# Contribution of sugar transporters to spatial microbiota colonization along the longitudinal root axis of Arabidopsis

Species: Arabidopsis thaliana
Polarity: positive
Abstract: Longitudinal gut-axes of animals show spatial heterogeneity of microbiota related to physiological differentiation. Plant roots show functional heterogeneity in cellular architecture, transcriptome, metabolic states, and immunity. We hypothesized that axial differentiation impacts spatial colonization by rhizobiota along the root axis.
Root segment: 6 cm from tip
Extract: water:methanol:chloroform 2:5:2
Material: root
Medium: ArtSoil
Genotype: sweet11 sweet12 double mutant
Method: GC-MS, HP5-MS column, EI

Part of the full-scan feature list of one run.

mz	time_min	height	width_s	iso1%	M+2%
113.0	14.75	3.3e3	2	-	-
358.1	14.75	3.2e3	2	-	-
169.0	14.75	3.0e3	2	-	-
331.1	14.75	3.0e3	2	-	-
99.0	14.75	2.9e3	2	-	-
345.1	14.75	2.8e3	2	-	-
242.1	14.75	2.8e3	2	-	-
270.1	14.75	2.8e3	2	-	-
141.0	14.75	2.5e3	2	-	-
88.0	14.75	2.5e3	2	-	-
209.0	14.75	2.3e3	2	-	-
144.0	14.75	2.3e3	2	-	-
334.1	14.75	2.3e3	2	-	-
214.0	14.75	2.2e3	2	-	-
200.0	14.75	2.2e3	2	-	-
86.0	14.75	2.2e3	2	-	-
187.0	14.75	2.2e3	2	-	-
71.0	14.75	2.0e3	5	-	-
346.1	14.75	2.0e3	2	-	-
257.0	14.75	1.8e3	2	-	-
316.1	14.75	1.7e3	2	-	-
248.1	14.75	1.7e3	2	-	-
433.1	14.75	1.6e3	2	-	-
184.0	14.75	1.5e3	3	-	-
271.0	14.75	1.4e3	2	-	-
254.0	14.75	1.2e3	2	-	-
179.0	14.75	1.2e3	3	-	-
300.1	14.75	8.5e3	2	29	-
177.0	14.75	8.4e3	2	-	-
246.1	14.75	7.9e3	2	-	-
374.1	14.75	7.9e3	2	39	-
278.1	14.75	7.8e3	2	-	-
175.0	14.75	6.5e3	2	-	-
343.1	14.75	6.4e3	2	-	-
83.0	14.75	6.4e3	2	-	-
142.0	14.75	6.2e3	2	-	-
172.0	14.75	6.1e3	2	-	-
102.0	14.75	6.1e3	2	-	-
332.1	14.75	5.9e3	2	-	-
192.0	14.75	5.7e3	2	-	-
210.1	14.75	5.7e3	2	20	15
115.0	14.75	5.3e3	2	-	-
344.1	14.75	5.2e3	2	-	-
466.2	14.75	4.8e3	2	37	17
276.1	14.75	4.5e3	2	-	-
256.1	14.75	3.8e3	2	-	-
268.1	14.75	3.4e3	2	-	-
235.1	14.75	3.2e3	2	-	-
265.1	14.75	3.2e3	2	-	-
240.0	14.75	2.7e3	2	-	-
67.0	14.75	2.6e3	2	-	-
260.0	14.75	2.6e3	2	-	-
84.0	14.75	2.5e3	3	-	-
390.1	14.75	2.4e3	2	42	27
448.2	14.75	2.1e3	2	45	-
330.1	14.75	1.9e3	2	-	-
336.1	14.75	1.9e3	2	-	-
290.0	14.75	1.8e3	2	-	-
359.1	14.75	1.8e3	1	-	-
389.1	14.75	1.7e3	2	-	-
261.1	14.75	1.7e3	2	-	-
198.0	14.75	1.5e3	2	-	-
554.3	14.75	1.4e3	2	52	-
342.0	14.75	1.4e3	2	-	-
236.0	14.75	1.2e3	2	-	-
464.2	14.76	4.0e3	2	47	-
247.1	14.76	3.7e3	2	-	-
304.1	14.76	2.6e3	2	-	-
85.0	14.76	1.9e3	6	-	-
422.2	14.76	1.6e3	2	-	-
154.0	14.76	1.4e3	2	-	-
97.0	14.76	1.7e3	4	-	-
313.2	14.79	1.4e3	2	-	-
146.0	14.80	2.5e3	3	-	-
228.1	14.80	3.3e3	2	-	-
86.0	14.80	3.0e3	2	-	-
329.1	14.80	2.1e3	2	-	-
434.2	14.80	1.9e3	2	-	-
230.1	14.80	8.2e3	2	-	-
128.1	14.80	6.5e3	2	-	-
200.1	14.80	3.4e3	2	-	-
140.0	14.80	2.3e3	2	-	-
155.0	14.80	1.7e3	3	-	-
214.0	14.80	1.5e3	2	-	-
112.0	14.80	1.2e3	2	-	-
188.0	14.81	3.2e3	2	-	-
518.2	14.81	2.1e3	2	42	26
154.0	14.82	3.5e3	3	-	-
254.0	14.82	1.6e3	2	-	-
303.0	14.82	1.2e3	2	-	-
110.0	14.83	1.8e3	2	-	-
299.2	14.88	7.8e3	2	30	9
132.0	14.88	3.7e3	2	-	-
145.0	14.88	2.4e3	2	-	-
243.0	14.88	1.9e3	3	-	-
210.1	14.90	2.2e3	2	-	-
324.1	14.90	1.5e3	2	31	-
83.0	14.90	1.4e3	5	-	-
101.0	14.90	2.3e3	3	-	-
274.1	14.90	1.4e3	2	-	-
